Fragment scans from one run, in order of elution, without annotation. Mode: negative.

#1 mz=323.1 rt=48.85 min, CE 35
# Vs (> 50 %)
160.9, 233.1
# S (15–50 %)
112.9, 305.2, 101.0, 142.9, 179.1
# M (4–15 %)
221.1, 277.1, 203.1, 235.2, 293.1, 275.2, 131.0, 125.0, 279.1, 119.0, 159.0
# W (≤ 4 %)
155.1, 215.0, 197.0, 263.2

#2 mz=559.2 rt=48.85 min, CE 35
# Vs (> 50 %)
279.0
# S (15–50 %)
541.4, 205.0, 515.4, 513.8, 463.4, 469.4, 353.3, 462.7, 367.1
# M (4–15 %)
471.4, 513.1, 542.3, 337.4, 498.2, 397.5, 530.1, 497.5, 485.3, 495.5, 421.2, 395.4

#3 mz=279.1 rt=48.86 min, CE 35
# Vs (> 50 %)
140.0, 139.0
# S (15–50 %)
250.2, 236.1, 206.2, 169.0, 169.9, 249.4, 205.2
# M (4–15 %)
262.2, 218.2, 235.1, 168.1, 188.1
# W (≤ 4 %)
137.9, 187.2, 124.8, 120.8, 148.0

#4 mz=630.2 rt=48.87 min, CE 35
# Vs (> 50 %)
468.3, 494.3
# M (4–15 %)
358.3, 332.2
# W (≤ 4 %)
520.4

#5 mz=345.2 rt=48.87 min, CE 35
# Vs (> 50 %)
161.0, 286.2
# S (15–50 %)
162.0, 285.2, 328.2, 310.2, 327.4, 183.1, 184.1, 309.3, 256.3
# M (4–15 %)
143.1, 255.3, 113.0, 302.3, 144.1, 316.0, 253.2, 139.0, 283.4, 266.0, 101.0

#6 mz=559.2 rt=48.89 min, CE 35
# Vs (> 50 %)
279.2
# S (15–50 %)
541.2, 513.3, 205.1, 515.3
# M (4–15 %)
395.3, 249.2, 355.5, 469.4, 497.7, 421.6, 463.0, 334.1, 397.2, 387.3, 337.1, 482.9, 449.5
# W (≤ 4 %)
510.5, 430.2, 399.3, 499.1

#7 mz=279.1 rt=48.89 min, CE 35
# Vs (> 50 %)
139.0, 140.1
# S (15–50 %)
206.1, 250.2, 236.1, 205.2, 249.6, 169.1
# M (4–15 %)
170.0, 262.1, 235.2, 168.2, 188.1, 218.1
# W (≤ 4 %)
234.3, 137.1, 164.1, 125.1, 187.2, 232.1, 121.9, 216.9

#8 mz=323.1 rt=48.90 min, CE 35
# Vs (> 50 %)
160.9, 233.0
# S (15–50 %)
305.2, 113.0, 100.9, 143.0, 178.9, 221.1
# M (4–15 %)
203.0, 277.1, 293.0, 235.2, 118.9, 275.1, 262.9, 159.0, 251.0
# W (≤ 4 %)
125.0, 97.0, 279.2, 245.0, 261.1

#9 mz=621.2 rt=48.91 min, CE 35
# Vs (> 50 %)
341.2, 279.2, 524.4
# S (15–50 %)
340.5, 545.1, 525.4, 262.8, 603.3, 523.4, 178.9
# M (4–15 %)
577.2, 459.3, 576.1, 339.1, 441.2, 439.5, 574.5, 323.3, 313.2, 591.3, 458.1, 540.3

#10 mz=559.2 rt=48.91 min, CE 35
# Vs (> 50 %)
279.1, 280.1, 317.1
# S (15–50 %)
543.4, 516.2, 551.4, 542.3, 514.3, 398.4, 503.3
# M (4–15 %)
530.3, 469.3, 273.1, 533.5, 439.5, 367.3, 513.5, 500.2, 540.1, 430.0, 399.3, 355.2

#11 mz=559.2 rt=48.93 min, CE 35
# Vs (> 50 %)
279.1
# S (15–50 %)
515.3
# M (4–15 %)
541.4, 513.3, 539.3, 249.0, 469.0, 205.2, 498.7, 463.4, 381.0, 469.6, 367.2, 542.4
# W (≤ 4 %)
329.1, 511.3, 310.5, 523.4, 351.2, 385.0, 307.2, 461.1

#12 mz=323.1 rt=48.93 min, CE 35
# Vs (> 50 %)
160.9, 233.1
# S (15–50 %)
305.2, 143.1, 113.0, 101.0
# M (4–15 %)
179.0, 277.1, 221.0, 203.0, 293.2, 235.0, 130.9, 124.9, 166.9, 275.0, 215.0, 119.0, 263.1
# W (≤ 4 %)
115.0, 279.0, 251.2

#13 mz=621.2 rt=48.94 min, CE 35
# Vs (> 50 %)
341.1, 545.1
# S (15–50 %)
279.1, 524.3, 340.3, 577.1, 603.4, 523.4
# M (4–15 %)
179.2, 525.5, 262.5, 602.3, 280.9, 591.3, 541.4, 321.1, 583.4, 301.3, 458.3, 221.3, 575.5, 263.2

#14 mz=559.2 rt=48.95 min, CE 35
# Vs (> 50 %)
543.5, 280.1, 279.1
# S (15–50 %)
317.2, 538.0, 513.3, 273.2, 542.7, 542.0, 514.4, 533.4, 516.2, 398.1
# M (4–15 %)
261.1, 355.1, 426.4, 465.3, 234.8, 438.5, 524.0, 206.2, 250.0

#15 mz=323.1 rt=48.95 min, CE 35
# Vs (> 50 %)
281.1, 307.2
# S (15–50 %)
279.1, 263.3
# M (4–15 %)
219.2, 163.1, 235.0, 237.2, 143.0, 223.2, 297.1, 293.2, 160.9, 184.9, 177.1, 233.1, 183.2, 172.9, 265.6, 112.9, 265.0, 145.0

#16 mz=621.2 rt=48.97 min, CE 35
# Vs (> 50 %)
341.0, 279.2
# S (15–50 %)
524.3, 525.4, 603.4, 545.4
# M (4–15 %)
602.8, 263.1, 523.3, 323.0, 205.2, 531.2, 280.8, 576.8, 262.4, 360.9, 440.3, 549.2, 217.0, 441.2, 458.4, 575.4

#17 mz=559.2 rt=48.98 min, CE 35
# Vs (> 50 %)
279.0
# S (15–50 %)
280.2, 543.4, 542.7, 513.4, 523.4
# M (4–15 %)
516.3, 550.8, 327.4, 452.3, 463.2, 317.1, 355.1, 421.2, 525.5, 440.0, 533.4, 397.3, 416.1, 357.3, 206.2, 273.0

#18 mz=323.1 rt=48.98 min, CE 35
# Vs (> 50 %)
281.2
# S (15–50 %)
307.1, 263.2, 279.1, 163.0
# M (4–15 %)
183.0, 135.0, 202.9, 178.2, 225.3, 289.1, 177.1, 151.1, 237.1, 283.4, 241.1, 235.2, 160.9, 144.8, 173.0, 247.2, 181.0

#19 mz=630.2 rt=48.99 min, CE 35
# Vs (> 50 %)
468.3, 494.2
# S (15–50 %)
469.3, 495.3
# M (4–15 %)
358.2, 332.3
# W (≤ 4 %)
359.2, 333.3, 520.3, 587.3, 351.2

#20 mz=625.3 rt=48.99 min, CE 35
# Vs (> 50 %)
279.1
# S (15–50 %)
347.1, 466.4
# M (4–15 %)
581.4, 447.0, 583.0, 464.4, 531.2, 611.4, 577.6, 185.1, 284.6, 590.9, 551.8, 465.2, 507.5, 608.8, 279.9, 446.3
# W (≤ 4 %)
205.2, 227.1, 536.9

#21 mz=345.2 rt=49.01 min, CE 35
# Vs (> 50 %)
285.1
# S (15–50 %)
161.1, 309.1, 255.2, 327.2, 143.0
# M (4–15 %)
183.2
# W (≤ 4 %)
100.9, 315.1, 113.0, 326.1, 267.3, 301.2, 124.9, 283.2, 299.1

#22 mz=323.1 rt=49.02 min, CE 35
# Vs (> 50 %)
281.3
# S (15–50 %)
307.2, 279.0, 263.1, 219.3
# M (4–15 %)
116.0, 221.2, 295.3, 183.0, 143.1, 266.0, 181.0, 163.2, 282.2, 127.2, 193.3, 169.2, 201.1, 136.0, 179.1, 202.9, 132.9

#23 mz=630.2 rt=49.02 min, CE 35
# Vs (> 50 %)
468.3, 494.2
# S (15–50 %)
495.3, 469.3
# M (4–15 %)
358.2, 332.2
# W (≤ 4 %)
359.2, 333.3, 520.2, 351.1, 521.3

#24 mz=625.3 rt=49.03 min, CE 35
# Vs (> 50 %)
279.1
# S (15–50 %)
347.1, 464.3, 466.5
# M (4–15 %)
583.4, 608.6, 235.2, 280.2, 609.6, 185.2, 457.3, 465.1, 607.4, 447.6, 455.5, 346.3, 599.6, 584.2, 578.5, 205.1, 506.3, 281.3

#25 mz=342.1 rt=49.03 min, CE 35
# Vs (> 50 %)
324.1
# S (15–50 %)
195.1
# M (4–15 %)
120.9
# W (≤ 4 %)
282.2, 225.1, 177.1, 236.1, 262.2, 238.2, 207.0, 163.1, 250.2, 298.1, 325.2, 135.0, 281.2

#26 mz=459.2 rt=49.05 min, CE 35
# Vs (> 50 %)
279.1
# M (4–15 %)
139.1
# W (≤ 4 %)
205.2, 179.0, 249.2, 235.2, 169.1

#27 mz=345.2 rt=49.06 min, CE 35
# Vs (> 50 %)
285.1, 161.0
# S (15–50 %)
255.1, 143.0, 327.2, 309.1
# M (4–15 %)
183.0
# W (≤ 4 %)
326.5, 100.9, 267.2, 113.0, 201.1, 139.0, 299.1, 315.1, 124.9, 301.1

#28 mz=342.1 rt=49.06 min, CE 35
# Vs (> 50 %)
324.1
# S (15–50 %)
195.0
# M (4–15 %)
120.9, 282.2
# W (≤ 4 %)
177.0, 207.1, 236.1, 281.2, 225.1, 250.1, 325.1, 238.2, 262.2, 134.9, 163.0, 153.0, 298.2, 151.0, 280.2

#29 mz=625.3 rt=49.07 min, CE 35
# Vs (> 50 %)
279.1
# S (15–50 %)
464.3, 347.0, 466.4, 583.6, 537.4, 581.3, 465.3, 449.3, 446.1, 518.3, 185.3, 609.0
# M (4–15 %)
467.2, 205.1, 607.3, 509.3, 541.5, 527.8, 302.2, 609.7, 589.7

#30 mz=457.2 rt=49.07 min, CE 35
# Vs (> 50 %)
279.1
# S (15–50 %)
139.1
# M (4–15 %)
439.3, 413.2, 367.3, 438.3, 411.3, 169.1, 235.2, 295.3
# W (≤ 4 %)
412.1, 168.2, 397.3, 361.2, 395.2, 429.4, 276.3, 437.3, 192.2, 247.3, 333.4, 249.2

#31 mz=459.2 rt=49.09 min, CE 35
# Vs (> 50 %)
279.1
# M (4–15 %)
139.1
# W (≤ 4 %)
205.2, 249.1, 179.0, 169.1, 235.1, 441.2, 168.1

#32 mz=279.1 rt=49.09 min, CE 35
# Vs (> 50 %)
139.0
# S (15–50 %)
249.1, 205.1, 235.1, 217.1
# M (4–15 %)
169.1, 168.1, 151.1, 187.1
# W (≤ 4 %)
261.1, 137.1

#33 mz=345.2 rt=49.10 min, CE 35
# Vs (> 50 %)
285.1, 255.1, 161.0, 143.0
# S (15–50 %)
327.1, 309.2
# M (4–15 %)
183.1, 112.9, 326.4, 299.1
# W (≤ 4 %)
101.0, 201.1, 301.1, 257.2, 267.2, 139.0, 315.2, 125.1, 283.2, 223.1, 263.3, 197.1

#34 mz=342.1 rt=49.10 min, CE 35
# Vs (> 50 %)
324.1
# S (15–50 %)
195.0
# M (4–15 %)
121.0
# W (≤ 4 %)
225.1, 325.2, 282.2, 207.1, 177.1, 236.2, 238.1, 262.2, 281.2, 298.2, 135.0, 163.1, 250.1, 306.2, 152.9

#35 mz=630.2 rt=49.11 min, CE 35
# Vs (> 50 %)
468.3, 494.3, 469.4
# S (15–50 %)
495.3
# M (4–15 %)
358.2, 332.2, 359.3
# W (≤ 4 %)
333.2, 535.2, 351.1, 587.3, 612.8, 613.4, 520.4, 571.3, 521.4, 593.3, 560.9

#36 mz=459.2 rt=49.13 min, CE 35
# Vs (> 50 %)
279.1
# M (4–15 %)
139.0
# W (≤ 4 %)
205.1, 179.0, 249.2, 169.1, 235.2, 187.3, 168.0

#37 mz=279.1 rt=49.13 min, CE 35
# Vs (> 50 %)
139.0
# S (15–50 %)
205.1, 249.1, 217.1, 235.1, 169.0
# M (4–15 %)
151.0, 168.1, 187.2, 261.2

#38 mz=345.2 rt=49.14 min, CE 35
# Vs (> 50 %)
287.1, 185.0, 329.3, 311.2
# S (15–50 %)
301.2, 161.1, 257.1
# M (4–15 %)
143.0, 279.2, 317.2, 227.1
# W (≤ 4 %)
303.1, 199.2, 229.1, 239.1, 101.1, 309.4, 125.0, 255.7, 285.3, 269.1, 219.3

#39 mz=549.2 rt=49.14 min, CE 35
# Vs (> 50 %)
503.3
# S (15–50 %)
369.3, 531.3
# M (4–15 %)
459.2, 530.6, 486.9, 453.2, 329.3, 529.2, 501.1, 429.3, 402.4
# W (≤ 4 %)
339.2, 268.8, 325.5, 518.4, 540.3, 357.1, 322.8, 263.4, 433.3, 278.4

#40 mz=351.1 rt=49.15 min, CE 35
# Vs (> 50 %)
305.1
# M (4–15 %)
333.1, 323.3, 143.0
# W (≤ 4 %)
307.1, 253.8, 321.2, 179.0, 215.1, 167.0, 329.2, 245.1, 203.1, 161.0, 289.0, 257.2, 171.0

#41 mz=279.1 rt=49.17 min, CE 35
# Vs (> 50 %)
139.0
# S (15–50 %)
217.2, 205.1, 235.1, 249.0, 169.0
# M (4–15 %)
151.0, 187.1, 261.1, 168.0
# W (≤ 4 %)
136.9, 191.1, 199.1, 147.0, 124.0, 215.2

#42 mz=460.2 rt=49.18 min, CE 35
# Vs (> 50 %)
279.1
# S (15–50 %)
280.2
# M (4–15 %)
178.9, 139.0
# W (≤ 4 %)
169.0, 249.2, 205.1, 372.3, 206.0, 413.2, 235.1, 442.3, 416.3, 444.1, 250.1, 236.0

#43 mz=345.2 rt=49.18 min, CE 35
# Vs (> 50 %)
287.1
# S (15–50 %)
185.2, 311.2, 329.2, 160.9
# M (4–15 %)
301.1, 143.0, 257.1, 303.2, 317.2
# W (≤ 4 %)
328.3, 299.2, 101.0, 144.0, 239.2, 255.2, 279.2, 259.3

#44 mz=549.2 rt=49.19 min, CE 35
# Vs (> 50 %)
503.3
# S (15–50 %)
531.2
# M (4–15 %)
529.2, 459.2, 369.1, 504.4, 429.3, 505.1, 501.3, 413.2, 453.1, 285.2, 486.9
# W (≤ 4 %)
485.4, 425.2, 339.2, 203.0, 387.3, 393.3, 383.1, 431.5, 391.2

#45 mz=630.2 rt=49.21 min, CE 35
# Vs (> 50 %)
494.3, 468.4
# M (4–15 %)
467.8, 358.3, 332.3
# W (≤ 4 %)
466.4, 520.3

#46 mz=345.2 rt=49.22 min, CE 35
# Vs (> 50 %)
287.1
# S (15–50 %)
311.1, 329.1, 185.1, 161.0
# M (4–15 %)
143.0, 301.2, 257.0, 303.1
# W (≤ 4 %)
227.2, 269.3, 317.1, 239.1, 113.0

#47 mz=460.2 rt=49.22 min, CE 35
# Vs (> 50 %)
279.1, 280.1
# M (4–15 %)
139.0, 205.1, 248.9
# W (≤ 4 %)
441.2, 169.1, 414.3, 416.3, 445.3, 140.1, 417.3, 178.9, 443.2, 250.0, 369.3, 345.2, 442.2, 325.2, 396.8, 356.3, 415.3

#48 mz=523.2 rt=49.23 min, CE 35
# Vs (> 50 %)
477.3
# M (4–15 %)
505.3, 479.1
# W (≤ 4 %)
361.2, 463.2, 413.4, 403.2, 325.3, 460.3, 369.2

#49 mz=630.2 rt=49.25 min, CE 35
# Vs (> 50 %)
468.3, 494.4
# M (4–15 %)
358.3, 332.3
# W (≤ 4 %)
520.4

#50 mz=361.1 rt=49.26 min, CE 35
# Vs (> 50 %)
343.2
# S (15–50 %)
325.2, 183.1
# M (4–15 %)
141.0, 139.2, 199.1, 317.1, 235.2
# W (≤ 4 %)
255.2, 301.1, 281.2, 315.4, 299.3, 314.7, 263.1, 271.1, 257.3, 341.3, 177.0, 201.1

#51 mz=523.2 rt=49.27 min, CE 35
# Vs (> 50 %)
477.3
# M (4–15 %)
505.4, 361.2, 479.5
# W (≤ 4 %)
316.0, 435.2, 319.3, 391.3, 354.2, 364.1, 451.0, 487.0, 369.0, 478.2, 464.3, 237.3, 343.1, 365.3, 493.1, 460.5, 442.3, 387.3

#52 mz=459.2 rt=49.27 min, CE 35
# Vs (> 50 %)
279.1, 280.1
# S (15–50 %)
441.4
# M (4–15 %)
415.6, 139.0, 413.1, 297.2, 399.3
# W (≤ 4 %)
178.9, 140.0, 450.6, 414.4, 300.6, 249.3, 391.7, 286.3, 371.2, 169.0, 290.1, 402.3, 205.0, 137.0

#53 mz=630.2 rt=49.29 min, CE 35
# Vs (> 50 %)
468.4, 494.3
# S (15–50 %)
358.3
# M (4–15 %)
332.2
# W (≤ 4 %)
520.2

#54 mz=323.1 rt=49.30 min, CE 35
# Vs (> 50 %)
161.0, 233.0
# S (15–50 %)
305.2, 113.0, 143.0, 101.0, 203.1, 277.2
# M (4–15 %)
179.0, 221.1, 235.1, 274.9, 263.0, 118.9, 279.2
# W (≤ 4 %)
124.9, 131.0, 293.1, 215.1, 159.0, 167.1, 155.0

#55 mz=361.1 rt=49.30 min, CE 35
# Vs (> 50 %)
343.2
# S (15–50 %)
325.2, 183.1
# M (4–15 %)
139.1, 140.9
# W (≤ 4 %)
199.1, 281.2, 317.3, 201.2, 255.2, 301.2, 263.1, 315.2, 235.2, 130.9, 223.2

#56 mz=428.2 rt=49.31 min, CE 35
# Vs (> 50 %)
324.1
# W (≤ 4 %)
280.3, 384.2, 337.1, 410.2, 382.2

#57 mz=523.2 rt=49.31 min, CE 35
# Vs (> 50 %)
477.4
# M (4–15 %)
505.3, 479.2, 325.4
# W (≤ 4 %)
506.4, 361.4, 426.9, 463.2, 199.0, 433.3, 478.5, 435.1, 342.9, 378.8, 327.9, 495.1, 307.4, 487.5, 301.3, 490.7

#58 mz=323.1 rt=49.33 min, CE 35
# Vs (> 50 %)
233.1, 160.9
# S (15–50 %)
305.2, 112.9, 143.0, 100.9, 221.0, 203.1, 179.0
# M (4–15 %)
277.1, 275.2, 125.0, 263.0, 235.1, 293.0, 155.0, 166.9, 131.0, 215.1
# W (≤ 4 %)
251.1, 128.9, 119.0

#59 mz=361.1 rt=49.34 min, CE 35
# Vs (> 50 %)
343.2
# S (15–50 %)
325.2, 183.1
# M (4–15 %)
139.1, 141.0, 199.1
# W (≤ 4 %)
317.2, 255.1, 299.2, 235.0, 281.2, 253.2, 130.7, 201.1, 301.3, 341.2

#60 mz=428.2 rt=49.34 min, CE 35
# Vs (> 50 %)
324.1
# W (≤ 4 %)
410.3, 384.3, 280.1, 409.5, 383.1

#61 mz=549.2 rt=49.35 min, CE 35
# Vs (> 50 %)
531.3, 503.3
# S (15–50 %)
459.3, 369.3, 505.2, 501.4
# M (4–15 %)
453.2, 469.4, 489.2, 487.1, 393.4, 429.3, 425.5, 445.2, 485.2, 457.2, 521.2, 455.4, 387.3, 390.2, 526.1
# W (≤ 4 %)
423.3

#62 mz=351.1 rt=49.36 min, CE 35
# Vs (> 50 %)
305.1
# M (4–15 %)
172.9, 323.3, 333.2, 307.0
# W (≤ 4 %)
143.1, 274.9, 332.3, 203.1, 289.2, 179.1, 161.0, 193.1, 188.0, 245.3, 291.2, 279.1, 277.3, 315.1

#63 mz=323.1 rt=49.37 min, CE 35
# Vs (> 50 %)
161.0, 233.1
# S (15–50 %)
305.2, 113.0, 143.0, 101.0, 179.0, 221.1, 277.1
# M (4–15 %)
203.0, 275.2, 293.1, 125.0, 235.2, 263.1, 118.9, 279.2, 130.9, 167.1
# W (≤ 4 %)
197.0, 215.1, 249.0

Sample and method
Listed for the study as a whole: food metagenome, blank sample
MS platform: LTQ-FT (Thermo Fisher Scientific)
This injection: organism: food metagenome; food: Honey
Data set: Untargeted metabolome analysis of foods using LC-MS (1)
